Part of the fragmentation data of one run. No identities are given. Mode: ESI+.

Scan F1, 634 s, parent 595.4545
# dominant (> 25 %)
595.4531
# intermediate (5–25 %)
136.1250, 142.9430, 163.1147, 169.0628, 174.0169, 190.1233, 192.8532, 218.1302, 229.1459, 232.8923, 234.1137, 240.1927, 248.0541, 264.1217, 267.1573, 299.0660, 310.3156, 312.7882, 327.3375, 339.3520, 352.8008, 365.1879, 371.1617, 389.1588, 403.0246, 454.3454, 593.4321

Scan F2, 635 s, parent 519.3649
# dominant (> 25 %)
407.2369, 519.3669
# intermediate (5–25 %)
96.9314, 125.1009, 137.1357, 140.0725, 165.1699, 186.9939, 189.1665, 190.9055, 222.0849, 242.8525, 250.1395, 251.1655, 278.1094, 290.1781, 347.1807, 374.2963, 398.1390, 404.3107, 443.3790, 475.4010, 476.3506, 516.2247, 517.3354, 517.3522, 517.3722, 517.4990

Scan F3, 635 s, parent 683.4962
# dominant (> 25 %)
519.3652, 520.3642, 681.4674, 683.4934
# intermediate (5–25 %)
89.0668, 152.1065, 196.1048, 203.1228, 219.0589, 249.1219, 260.1237, 264.1637, 309.1322, 315.2223, 334.9320, 342.7734, 388.0498, 408.2413, 457.0018, 464.3277, 467.3134, 470.3047, 486.8288, 487.3057, 505.3393, 521.3743, 551.3259, 608.4103

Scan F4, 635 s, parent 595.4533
# dominant (> 25 %)
310.3094, 595.4539
# intermediate (5–25 %)
135.1227, 190.9011, 193.0907, 200.9557, 235.0999, 255.0648, 259.1637, 262.1129, 264.1305, 283.2851, 284.8156, 300.9770, 311.2914, 311.3450, 313.2243, 327.3333, 328.3365, 342.7845, 367.2192, 369.7950, 371.1600, 392.3928, 455.4096, 457.3291, 559.3362, 593.4167

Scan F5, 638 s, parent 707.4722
# dominant (> 25 %)
705.4603, 707.4671
# intermediate (5–25 %)
126.0116, 184.8929, 206.1364, 229.0672, 246.1435, 265.1041, 315.1898, 321.1870, 344.7851, 361.2170, 371.1542, 383.2320, 385.0085, 392.2733, 485.2851, 486.3323, 551.3264, 591.3641, 595.3568, 607.3941, 625.4858, 646.4579, 646.5146, 647.4623, 683.4311, 705.9332

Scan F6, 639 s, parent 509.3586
# dominant (> 25 %)
509.3578
# intermediate (5–25 %)
81.0831, 131.0956, 157.1010, 182.0845, 184.1045, 184.8956, 216.9219, 236.1490, 249.1402, 256.2670, 259.1056, 282.8126, 285.0333, 285.8124, 290.7941, 309.8589, 318.7874, 324.3212, 343.8150, 397.2325, 398.2320, 399.1979, 401.1783, 461.1961, 462.2939, 507.3324, 507.4044

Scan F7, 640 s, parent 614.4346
# dominant (> 25 %)
502.3094, 614.4411
# intermediate (5–25 %)
155.0746, 164.0805, 193.0102, 207.0678, 218.1503, 221.0455, 221.0843, 227.0889, 255.2452, 267.0853, 279.0112, 291.1942, 305.2365, 316.1116, 320.0823, 352.9831, 390.1896, 393.2193, 440.2110, 447.3633, 503.3433, 525.2733, 531.9780, 541.8071, 565.3830, 611.3850

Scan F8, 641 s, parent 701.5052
# dominant (> 25 %)
701.5042
# intermediate (5–25 %)
117.0963, 157.1279, 158.0244, 182.8984, 183.2131, 206.0796, 226.9515, 242.8492, 257.2311, 282.1415, 313.2715, 322.1738, 336.7058, 346.7816, 382.2175, 383.2169, 459.3186, 459.3481, 462.3160, 467.2056, 477.1185, 510.4056, 534.3334, 541.7200, 585.4821, 589.3826, 698.9595

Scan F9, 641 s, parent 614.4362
# dominant (> 25 %)
502.3129, 614.4355
# intermediate (5–25 %)
119.0921, 121.9550, 142.9451, 146.8236, 147.1176, 148.0932, 165.0574, 183.0732, 184.8607, 202.9923, 221.0491, 235.0997, 254.2208, 267.0857, 338.9747, 348.9914, 368.7939, 390.1855, 476.1811, 489.0767, 513.4325, 559.5239, 559.8625, 573.3090, 575.4011, 611.4734

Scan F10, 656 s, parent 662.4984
# dominant (> 25 %)
550.3748, 552.3589, 662.4996
# intermediate (5–25 %)
121.0746, 148.0042, 163.8573, 172.0772, 176.9824, 208.0367, 219.9400, 240.9240, 291.1990, 322.9816, 372.2042, 397.2362, 428.3079, 436.2699, 438.2457, 459.0237, 492.3384, 496.2817, 508.3524, 548.3796, 549.4012, 551.3288, 551.3669, 553.3652, 659.4628

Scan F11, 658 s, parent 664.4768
# dominant (> 25 %)
552.3542, 662.4918, 664.4785
# intermediate (5–25 %)
158.9677, 173.1585, 188.1589, 260.1303, 266.1022, 287.1585, 312.9567, 338.1516, 342.2065, 363.1988, 371.1643, 377.2122, 380.2059, 436.2664, 479.3353, 492.3923, 495.2592, 498.1788, 515.3152, 550.3675, 553.3506, 631.3232, 649.4017, 661.4204, 661.4607

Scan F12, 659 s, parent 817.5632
# dominant (> 25 %)
283.1173, 814.2335, 814.5402, 815.0263, 815.5394, 817.5602
# intermediate (5–25 %)
200.1192, 270.9749, 280.0082, 281.1103, 293.1685, 294.1786, 320.1960, 323.1051, 338.1566, 371.1600, 371.2481, 380.1760, 459.2728, 482.9319, 485.0967, 507.0869, 524.8268, 683.0776, 722.4756, 756.5292, 807.7235, 816.0415

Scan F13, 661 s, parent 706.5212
# dominant (> 25 %)
482.2692, 594.3945, 702.4980, 703.5118, 706.5248
# intermediate (5–25 %)
52.9346, 121.0674, 152.0914, 175.0985, 197.0240, 225.1012, 262.1444, 288.1335, 306.1312, 343.2217, 344.8920, 418.2540, 438.2848, 530.0631, 576.4257, 590.5134, 595.3987, 635.4441, 638.4297, 693.2251, 700.6823, 703.4475, 704.9711

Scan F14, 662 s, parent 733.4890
# dominant (> 25 %)
733.4902
# intermediate (5–25 %)
87.0559, 99.0868, 103.0420, 117.1004, 157.1249, 158.1566, 166.1007, 177.1192, 183.0675, 184.0768, 186.1219, 206.1409, 226.9571, 236.2894, 265.1477, 331.2561, 391.2390, 410.2710, 452.2747, 521.4012, 550.4101, 588.5394, 713.9465, 729.5001, 730.5115, 731.0168, 731.5186

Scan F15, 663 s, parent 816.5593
# dominant (> 25 %)
293.1755, 814.5404, 815.0344, 816.5580
# intermediate (5–25 %)
151.0736, 184.0777, 189.1199, 231.1632, 233.1804, 247.0959, 261.1705, 283.1172, 290.1880, 317.1589, 337.1034, 340.9501, 380.1743, 381.7939, 394.7349, 419.2263, 481.3656, 493.3721, 512.9685, 634.2485, 647.3063, 707.4506, 754.5305, 755.6010

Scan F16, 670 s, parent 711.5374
# dominant (> 25 %)
239.0968, 711.5346
# intermediate (5–25 %)
140.1170, 209.0836, 218.9291, 221.1464, 243.0658, 247.1270, 255.1278, 256.0844, 259.2401, 270.1805, 278.1388, 287.9943, 309.1457, 358.2160, 359.2175, 368.3546, 369.2138, 393.9253, 399.1822, 418.9737, 506.9394, 516.3774, 607.3849, 647.4518, 647.5637, 708.4708

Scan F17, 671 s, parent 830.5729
# dominant (> 25 %)
830.5757
# intermediate (5–25 %)
157.1077, 164.9043, 203.1284, 227.9589, 229.1459, 261.1644, 317.1132, 326.9296, 336.1591, 345.2251, 349.2627, 412.7600, 414.2556, 465.0085, 480.9779, 516.3150, 529.0671, 533.3784, 556.3829, 645.3359, 718.4200, 753.6249, 771.5475, 773.5643, 797.3635, 814.3998, 828.5500

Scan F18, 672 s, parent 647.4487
# dominant (> 25 %)
229.0720, 304.1557, 647.4484
# intermediate (5–25 %)
149.0658, 151.0455, 165.0585, 189.1285, 190.1270, 193.0514, 211.0628, 212.0632, 245.1230, 276.1598, 286.1441, 322.1640, 323.1746, 341.1924, 350.1614, 360.2102, 406.2191, 416.2858, 462.2811, 475.2977, 476.3296, 490.3538, 535.3218, 587.4242, 589.4323

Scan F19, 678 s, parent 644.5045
# dominant (> 25 %)
87.0524, 205.1191, 211.0639, 213.0781, 229.0716, 235.1515, 530.3478, 535.3243
# intermediate (5–25 %)
123.0903, 147.0525, 150.1418, 153.0640, 167.0759, 183.0786, 193.0549, 216.9207, 222.8407, 239.1462, 253.0793, 271.0964, 303.1083, 365.1818, 371.1584, 536.3289, 587.4223, 617.1244, 640.8943, 641.4028

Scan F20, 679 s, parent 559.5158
# dominant (> 25 %)
559.5172
# intermediate (5–25 %)
96.9294, 107.9765, 149.8132, 153.1058, 158.9673, 163.0055, 184.8961, 193.0132, 198.0888, 227.8267, 283.1072, 308.2484, 321.1505, 326.2899, 338.4149, 357.2276, 359.1350, 390.3162, 399.1786, 401.1390, 423.3350, 515.3192, 515.3981, 517.3691, 537.3658, 549.4088, 557.4395

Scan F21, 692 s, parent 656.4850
# dominant (> 25 %)
225.0784, 544.3612, 656.4861
# intermediate (5–25 %)
90.9853, 111.0779, 117.0984, 158.9705, 159.0103, 165.1313, 216.9259, 226.0918, 247.1083, 251.1934, 264.1192, 264.8422, 265.1251, 300.9524, 337.2127, 380.3231, 417.3438, 432.2234, 433.2324, 545.3856, 546.3759, 547.3833, 603.7017, 627.4381, 654.5330

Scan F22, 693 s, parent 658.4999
# dominant (> 25 %)
544.3550, 656.4832, 658.4976
# intermediate (5–25 %)
198.8644, 204.1805, 208.1334, 218.9262, 225.0772, 235.1208, 266.1215, 322.9660, 370.2494, 371.1680, 388.2921, 390.6576, 400.2792, 432.2392, 434.2523, 520.6505, 544.4341, 545.3575, 546.3754, 547.3882, 549.3334, 549.3918, 588.3181, 597.5195, 646.3605

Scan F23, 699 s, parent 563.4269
# dominant (> 25 %)
310.3085, 561.3251, 563.4230
# intermediate (5–25 %)
144.9937, 158.9665, 231.0721, 234.2313, 242.8394, 252.9130, 282.2704, 287.0805, 291.1635, 299.3093, 309.0999, 321.0251, 369.1443, 400.2349, 413.4376, 451.2984, 452.2980, 454.9375, 493.4771, 515.3293, 516.3230, 560.3718, 560.5858, 561.3708, 561.4724

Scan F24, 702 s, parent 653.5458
# dominant (> 25 %)
264.1231
# intermediate (5–25 %)
117.0974, 137.1383, 157.0966, 163.1151, 165.1344, 192.1447, 193.1430, 212.0901, 220.1374, 222.9778, 225.0738, 232.0048, 236.1245, 236.9326, 265.1221, 280.1191, 283.1281, 306.9767, 310.8372, 333.1161, 333.9656, 383.1673, 390.1169, 431.8034, 452.1245, 546.3709, 650.4103

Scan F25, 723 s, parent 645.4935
# dominant (> 25 %)
608.4159
# intermediate (5–25 %)
132.9956, 134.0941, 161.0270, 177.0956, 177.1247, 206.9194, 243.8260, 249.1563, 259.7110, 261.1642, 262.8599, 283.2578, 292.9306, 323.1414, 328.2318, 337.2324, 370.9539, 374.1153, 466.0334, 507.2220, 535.1471, 557.4100, 597.4569, 609.4316, 634.2488, 643.5479, 645.4946

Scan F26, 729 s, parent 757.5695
# dominant (> 25 %)
757.5683
# intermediate (5–25 %)
139.0719, 162.0550, 184.0748, 200.1221, 205.1160, 217.0800, 218.9211, 222.1230, 223.0542, 226.9495, 299.0895, 299.1583, 343.7450, 355.0706, 369.3166, 452.8628, 457.1454, 467.3210, 515.3840, 551.3295, 551.4919, 555.0370, 645.4434, 646.5775, 664.4462, 698.5006, 754.9447

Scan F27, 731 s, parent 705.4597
# dominant (> 25 %)
99.0889, 116.1172, 118.1048, 133.0944, 145.0918, 162.0700, 185.1387, 200.1182, 233.1707, 257.1635, 266.0465, 305.7330, 306.1398, 316.6946, 330.7314, 336.9321, 347.0251, 352.8968, 359.2041, 374.0259, 399.1895, 442.8963, 480.9634, 537.0143, 616.0172, 663.4534, 703.4914, 703.5471

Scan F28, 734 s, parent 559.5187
# dominant (> 25 %)
226.9539, 457.2760, 557.4875, 559.5204
# intermediate (5–25 %)
46.9775, 95.0910, 148.9485, 158.9666, 180.9496, 188.0284, 189.0519, 190.9122, 218.9238, 246.9839, 255.0586, 298.9701, 303.0154, 311.2856, 328.8578, 364.2467, 381.2355, 439.2243, 491.4277, 498.0244, 515.3269, 516.3137, 516.4013, 542.0586

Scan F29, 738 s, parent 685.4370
# dominant (> 25 %)
685.4362
# intermediate (5–25 %)
82.0689, 118.0685, 148.9874, 205.1080, 208.1052, 215.1462, 221.0830, 226.9578, 239.0902, 290.8967, 316.2035, 319.9731, 323.2920, 330.8413, 345.2440, 355.0694, 359.0716, 361.0393, 365.2870, 396.0361, 415.3573, 430.0905, 443.2078, 553.4148, 597.2830, 682.4617, 683.4271

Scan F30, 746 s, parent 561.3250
# dominant (> 25 %)
559.3845, 559.5162, 561.3215
# intermediate (5–25 %)
90.9847, 135.0046, 158.9631, 170.1632, 184.0754, 189.0574, 223.8869, 239.1405, 265.9115, 301.1808, 310.8475, 316.1903, 321.1476, 330.8269, 333.1158, 338.9716, 344.1258, 357.1494, 358.1569, 374.9161, 391.7083, 504.2743, 515.3224, 516.3131, 559.0829

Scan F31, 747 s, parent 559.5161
# dominant (> 25 %)
216.9197, 559.5156
# intermediate (5–25 %)
80.9581, 120.9979, 146.9130, 146.9852, 148.9413, 148.9850, 158.9705, 162.9982, 163.1022, 177.1197, 219.0621, 231.0186, 285.8066, 320.9445, 322.9750, 330.7076, 333.0869, 352.8050, 356.2184, 362.0724, 376.9627, 396.2419, 469.5381, 515.3157, 519.1833, 557.4448

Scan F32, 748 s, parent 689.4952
# dominant (> 25 %)
577.3763, 689.4958
# intermediate (5–25 %)
134.9935, 154.9315, 225.1527, 226.9518, 228.9867, 234.9203, 251.0933, 282.0793, 285.7999, 316.0136, 330.8413, 389.0181, 390.0538, 413.0190, 461.3684, 465.2388, 481.1311, 575.4402, 578.3694, 580.3784, 631.5444, 646.4885, 685.4263, 686.4381, 687.4406, 687.5917

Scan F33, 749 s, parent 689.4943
# dominant (> 25 %)
689.4966
# intermediate (5–25 %)
148.9432, 158.9675, 160.1073, 184.9009, 189.0485, 193.1261, 216.9208, 217.9301, 239.0566, 242.9262, 283.2606, 284.8218, 287.1749, 294.8998, 304.9968, 330.1933, 371.2327, 384.8328, 400.9392, 461.2130, 465.2421, 494.1134, 577.3652, 578.3745, 580.4032, 634.5530, 671.4482

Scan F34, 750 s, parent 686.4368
# dominant (> 25 %)
113.1444, 157.1258, 163.0052, 206.1506, 216.9247, 229.1393, 239.0597, 283.2706, 287.6939, 301.2487, 313.1231, 319.2150, 320.8686, 353.8237, 369.2056, 371.1624, 422.2307, 461.9262, 487.1302, 494.7366, 506.8629, 524.8540, 526.0068, 546.9876, 549.2028, 587.7535, 595.1064, 683.4380

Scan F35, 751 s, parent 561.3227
# dominant (> 25 %)
158.9707, 559.3816, 559.5134, 561.3217
# intermediate (5–25 %)
77.0556, 128.9604, 135.0137, 148.9867, 158.0290, 162.0396, 165.0161, 176.0677, 188.9391, 240.9072, 242.9199, 248.0117, 263.0881, 267.2507, 307.3026, 327.0220, 336.9858, 343.1368, 417.2740, 450.3023, 457.2766, 515.3057, 536.3558, 559.6130

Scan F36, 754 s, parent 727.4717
# dominant (> 25 %)
200.1227, 203.1299, 685.4315, 686.4337, 727.4714
# intermediate (5–25 %)
157.1113, 181.8999, 232.8953, 298.9114, 300.7736, 303.8981, 310.9312, 315.1411, 342.2216, 356.9011, 362.9285, 366.9488, 394.8695, 413.2772, 426.8353, 483.1777, 486.3157, 531.0030, 551.2932, 601.2532, 687.4503, 699.4743, 725.3976

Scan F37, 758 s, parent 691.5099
# dominant (> 25 %)
689.4918, 691.5082
# intermediate (5–25 %)
80.9561, 186.1492, 216.9202, 226.9544, 241.0804, 257.1640, 277.9731, 290.1574, 295.8977, 311.2954, 314.1921, 337.8445, 368.9845, 381.9724, 399.0354, 449.2492, 465.2497, 467.2601, 477.3527, 487.2273, 496.2062, 523.3574, 577.3668, 580.3977, 651.4242, 671.9435

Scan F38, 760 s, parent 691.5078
# dominant (> 25 %)
691.5102
# intermediate (5–25 %)
226.9516, 467.2607, 577.3679, 579.3805, 689.4496, 689.4948
# minor (≤ 5 %)
97.1153, 109.1070, 232.0766, 237.1123, 254.9818, 312.8721, 357.2799, 373.6652, 387.1373, 388.8954, 389.2052, 391.0681, 457.0775, 465.2371, 467.3212, 506.3086, 508.1217, 633.5574, 656.4667, 657.4450, 687.7045

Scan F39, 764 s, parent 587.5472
# dominant (> 25 %)
226.9618, 587.5450
# intermediate (5–25 %)
105.0005, 106.9568, 158.9649, 181.9616, 184.8971, 191.0384, 195.0596, 216.9206, 254.0879, 256.9094, 259.1381, 259.7240, 264.8556, 275.1241, 284.9802, 341.0129, 367.3335, 383.2562, 446.9566, 451.2577, 460.0410, 489.9919, 501.5571, 557.4104, 561.3549, 567.8353

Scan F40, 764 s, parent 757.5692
# dominant (> 25 %)
757.5680
# intermediate (5–25 %)
87.0524, 121.0677, 133.0765, 145.0923, 200.1253, 216.9298, 222.9804, 226.9547, 258.1663, 275.2725, 275.8598, 277.1787, 287.1864, 292.7199, 319.2230, 323.3282, 417.2470, 422.9592, 439.0407, 439.9242, 448.9929, 453.0414, 501.3256, 516.4145, 573.4719, 577.9984, 691.5269

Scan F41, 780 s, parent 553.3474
# dominant (> 25 %)
550.6263, 551.6321
# intermediate (5–25 %)
87.0576, 109.1053, 133.0964, 203.1458, 211.2543, 216.9262, 216.9491, 219.8396, 222.9871, 226.9560, 232.8958, 265.1731, 303.1575, 321.1692, 328.2110, 371.2343, 416.3021, 444.2131, 471.7896, 488.3528, 491.0229, 509.5061, 514.1547, 515.0159, 550.4777, 553.3524

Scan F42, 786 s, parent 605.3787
# dominant (> 25 %)
537.3908, 538.3968, 603.4023
# intermediate (5–25 %)
125.1095, 138.0681, 177.0953, 230.0098, 242.2823, 257.2530, 341.3609, 369.2019, 377.2703, 400.9354, 403.1475, 406.1465, 417.4003, 429.1785, 433.1451, 434.3582, 436.3241, 521.2036, 528.3621, 536.5267, 539.3940, 545.2086, 587.3779, 592.3118, 603.5840

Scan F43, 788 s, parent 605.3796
# dominant (> 25 %)
537.3931, 538.3939, 603.4086
# intermediate (5–25 %)
143.0211, 299.0583, 329.0960, 452.9131, 470.3206, 473.3647, 475.2132, 519.6116, 534.3461, 536.9178, 537.1158, 537.2126, 537.5812, 538.2036, 538.8587, 539.3018, 539.3924, 539.8281, 540.4056, 557.4181, 572.6184, 580.2211, 586.5395, 603.5046, 605.3765

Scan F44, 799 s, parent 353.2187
# dominant (> 25 %)
124.0926, 148.0921, 230.1398
# intermediate (5–25 %)
95.0909, 131.0707, 149.0951, 150.0833, 158.9703, 170.9364, 172.0923, 177.1141, 180.9038, 195.0150, 197.0690, 213.1184, 216.9192, 231.1342, 231.1584, 242.1465, 254.1431, 256.1483, 265.0462, 271.1684, 272.1513, 272.8633, 296.1544, 325.3211, 336.1843

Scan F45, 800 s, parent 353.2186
# dominant (> 25 %)
148.0937, 230.1414
# intermediate (5–25 %)
94.9165, 105.0390, 106.8845, 114.9658, 115.9526, 117.8869, 124.0945, 133.0648, 145.0872, 147.0933, 147.8658, 149.0911, 150.0467, 172.0947, 187.1078, 189.1164, 192.9855, 213.1154, 214.1118, 231.1422, 254.1339, 258.8370, 274.2506, 311.0815, 337.1433

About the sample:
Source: Mus musculus
Instrument: maXis
Sample: sex: female; genotype: specific pathogen free; extract: ethanol-water (9:1); method: extraction ethanol-water (9:1); C18 positive ESI; health: healthy
Study: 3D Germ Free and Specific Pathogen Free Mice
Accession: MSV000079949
